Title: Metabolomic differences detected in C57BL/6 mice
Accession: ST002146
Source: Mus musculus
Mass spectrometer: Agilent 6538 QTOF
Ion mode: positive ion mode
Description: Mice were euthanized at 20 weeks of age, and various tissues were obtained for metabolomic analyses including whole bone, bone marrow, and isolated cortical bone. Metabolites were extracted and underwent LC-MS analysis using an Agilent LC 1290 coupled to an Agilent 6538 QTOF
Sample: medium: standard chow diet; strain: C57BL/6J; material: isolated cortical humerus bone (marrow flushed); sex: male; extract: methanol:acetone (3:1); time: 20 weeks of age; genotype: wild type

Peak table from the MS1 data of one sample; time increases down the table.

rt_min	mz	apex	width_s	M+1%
7.04	991.660	8.4e3	5	52
7.04	237.987	8.0e3	14	24
7.04	523.796	7.6e3	5	-
7.04	316.021	6.8e3	11	-
7.04	296.050	6.1e3	7	-
7.04	459.241	5.5e3	10	-
7.04	317.606	5.5e3	7	-
7.04	266.630	4.3e3	7	-
7.04	258.638	3.9e3	8	-
7.04	528.310	3.7e3	7	-
7.04	139.523	3.6e3	10	-
7.04	309.618	3.6e3	7	-
7.04	295.188	3.5e3	14	-
7.04	276.129	3.3e3	5	-
7.04	193.996	2.8e3	10	-
7.04	715.427	2.4e3	8	-
7.04	269.637	2.3e3	12	-
7.04	222.014	2.3e3	10	-
7.04	182.958	2.0e3	26	-
7.04	654.290	1.9e3	16	-
7.04	221.221	1.5e3	5	-
7.04	1099.630	1.5e3	5	-
7.06	118.919	8.5e3	19	-
7.06	297.158	1.4e3	19	-
7.08	166.128	3.5e3	35	-
7.08	143.991	3.3e3	12	-
7.08	492.302	2.5e3	8	-
7.08	158.092	1.8e3	12	-
7.08	152.901	1.5e3	29	-
7.11	115.975	7.4e3	191	-
7.11	490.283	5.3e3	5	-
7.11	584.327	3.7e3	14	-
7.11	219.080	1.8e3	33	-
7.11	129.929	1.5e3	23	-
7.13	626.342	7.8e3	7	52
7.13	176.113	5.4e3	25	-
7.13	204.889	3.1e3	10	-
7.13	425.224	2.7e3	7	-
7.13	315.032	2.1e3	16	-
7.13	760.572	1.3e3	20	-
7.15	133.036	7.3e3	25	-
7.15	623.864	3.5e3	5	-
7.15	528.334	3.4e3	7	-
7.15	220.854	3.0e3	29	-
7.15	139.984	2.0e3	31	-
7.15	238.997	1.7e3	15	-
7.15	302.632	1.5e3	10	-
7.15	392.117	1.3e3	7	-
7.18	268.638	4.4e3	5	-
7.18	633.333	1.8e3	14	-
7.18	445.263	1.6e3	7	-
7.18	121.964	1.3e3	14	-
7.20	142.974	4.2e3	199	-
7.20	290.013	2.5e3	18	-
7.20	107.070	1.9e3	22	-
7.20	243.893	1.7e3	42	-
7.20	240.127	1.5e3	12	-
7.20	192.951	1.4e3	7	-
7.20	298.046	1.3e3	7	-
7.22	288.014	3.9e3	16	-
7.22	186.100	3.4e3	27	-
7.22	116.947	3.2e3	18	-
7.22	166.133	3.1e3	12	-
7.24	262.918	1.4e3	16	-
7.24	244.023	1.3e3	11	-
7.27	114.955	8.4e3	80	-
7.27	234.880	1.1e3	76	-
7.29	384.114	3.2e3	12	-
7.29	246.857	2.9e3	106	-
7.29	299.061	2.5e3	22	-
7.29	350.086	1.5e3	11	-
7.29	255.060	1.3e3	15	-
7.29	197.099	1.2e3	10	-
7.31	439.900	4.2e3	5	59
7.31	197.891	2.4e3	40	-
7.31	232.886	2.3e3	68	-
7.31	149.935	2.0e3	38	-
7.31	159.965	2.0e3	12	-
7.31	600.323	1.6e3	11	-
7.31	222.859	1.1e3	12	-
7.33	648.352	5.9e3	8	64
7.33	334.115	5.1e3	11	-
7.33	106.062	2.1e3	44	-
7.33	645.875	2.1e3	7	-
7.33	655.340	2.1e3	12	71
7.33	637.321	1.3e3	11	-
7.33	179.937	1.2e3	14	-
7.33	622.301	1.1e3	11	-
7.36	127.971	1.4e3	26	-
7.36	247.048	1.4e3	12	-
7.38	204.884	5.3e3	89	-
7.38	336.115	2.6e3	10	-
7.38	262.129	1.2e3	30	-
7.40	144.923	2.2e3	11	-
7.40	206.885	1.5e3	19	-
7.43	139.100	4.0e3	12	-
7.43	334.841	1.4e3	18	-
7.45	285.089	3.3e3	50	-
7.45	163.966	2.4e3	38	-
7.45	638.296	1.1e3	30	-
7.47	162.916	4.3e3	108	-
7.47	185.058	3.9e3	37	-
7.47	140.915	3.4e3	46	-
7.47	293.006	1.9e3	25	-
7.47	148.974	1.7e3	38	-
7.47	324.886	1.4e3	7	-
7.49	112.046	5.6e3	18	-
7.49	342.064	1.6e3	11	-
7.49	254.866	1.5e3	12	-
7.49	761.388	1.4e3	5	-
7.49	677.352	1.4e3	11	105
7.49	151.126	1.4e3	27	-
7.52	670.365	5.8e3	7	46
7.52	178.884	2.7e3	65	-
7.52	318.871	2.4e3	44	-
7.52	667.891	1.6e3	11	-
7.52	272.873	1.6e3	74	-
7.54	123.962	5.5e3	12	-
7.54	454.572	2.5e3	7	100
7.54	140.066	1.9e3	23	-
7.54	192.908	1.3e3	19	-
7.54	135.053	1.2e3	11	-
7.56	126.101	7.4e3	52	11
7.56	125.984	4.1e3	75	-
7.56	242.126	4.0e3	52	-
7.56	139.104	3.9e3	18	-
7.56	103.053	1.3e3	14	-
7.58	168.111	8.6e3	49	-
7.58	231.905	4.4e3	94	-
7.58	234.119	1.9e3	12	-
7.58	248.049	1.9e3	33	-
7.58	150.933	1.3e3	19	-
7.58	141.134	1.2e3	26	-
7.61	212.100	6.7e3	42	-
7.61	175.118	6.6e3	23	-
7.61	191.072	4.1e3	44	-
7.61	220.860	2.8e3	5	-
7.61	107.056	2.0e3	10	-
7.61	179.904	1.1e3	16	-
7.63	111.073	6.8e3	56	-
7.63	263.104	1.8e3	18	-
7.63	237.006	1.7e3	30	-
7.63	323.221	1.4e3	64	-
7.63	222.854	1.3e3	22	-
7.63	308.841	1.2e3	33	-
7.63	168.887	1.2e3	11	-
7.65	111.943	6.4e3	11	-
7.65	114.914	5.7e3	16	-
7.65	256.902	2.0e3	69	-
7.65	453.164	1.4e3	41	-
7.65	158.092	1.2e3	10	-
7.67	120.968	5.4e3	8	-
7.67	197.886	2.2e3	10	-
7.67	200.034	1.9e3	45	-
7.67	271.072	1.3e3	42	-
7.67	285.271	1.2e3	18	-
7.67	699.369	1.2e3	10	-
7.70	153.064	8.5e3	26	-
7.70	220.854	2.2e3	18	-
7.70	157.075	1.9e3	29	-
7.70	172.856	1.9e3	54	-
7.70	129.098	1.3e3	41	-
7.70	237.001	1.3e3	23	-
7.70	342.070	1.1e3	14	-
7.72	143.995	4.9e3	113	-
7.72	469.252	4.6e3	10	83
7.72	692.378	3.3e3	7	78
7.72	167.152	1.9e3	29	-
7.74	227.111	3.8e3	57	-
7.74	166.128	3.0e3	44	-
7.74	263.109	2.3e3	31	-
7.74	171.091	1.8e3	37	-
7.74	292.875	1.7e3	41	-
7.74	169.113	1.2e3	29	-
7.77	221.874	1.7e3	45	-
7.77	121.964	1.4e3	25	-
7.79	210.084	1.4e3	42	-
7.81	120.964	6.0e3	56	-
7.81	342.064	1.3e3	5	-
7.81	289.119	1.3e3	29	-
7.83	282.897	1.2e3	16	-
7.86	111.940	5.7e3	10	-
7.86	217.097	3.8e3	11	-
7.86	116.947	3.2e3	16	-
7.86	254.965	1.9e3	33	-
7.86	208.986	1.1e3	20	-
7.88	150.933	1.2e3	18	-
7.90	107.947	7.3e3	217	-
7.90	483.927	2.4e3	7	-
7.90	714.394	2.2e3	8	-
7.90	158.946	1.9e3	67	-
7.90	194.932	1.8e3	23	-
7.90	186.898	1.3e3	49	-
7.90	106.062	1.3e3	12	-
7.95	186.105	1.5e3	11	-
7.95	154.129	1.1e3	12	-
7.97	153.064	5.8e3	22	-
7.97	245.013	2.8e3	25	-
7.97	130.998	1.8e3	64	-
7.97	213.886	1.3e3	11	-
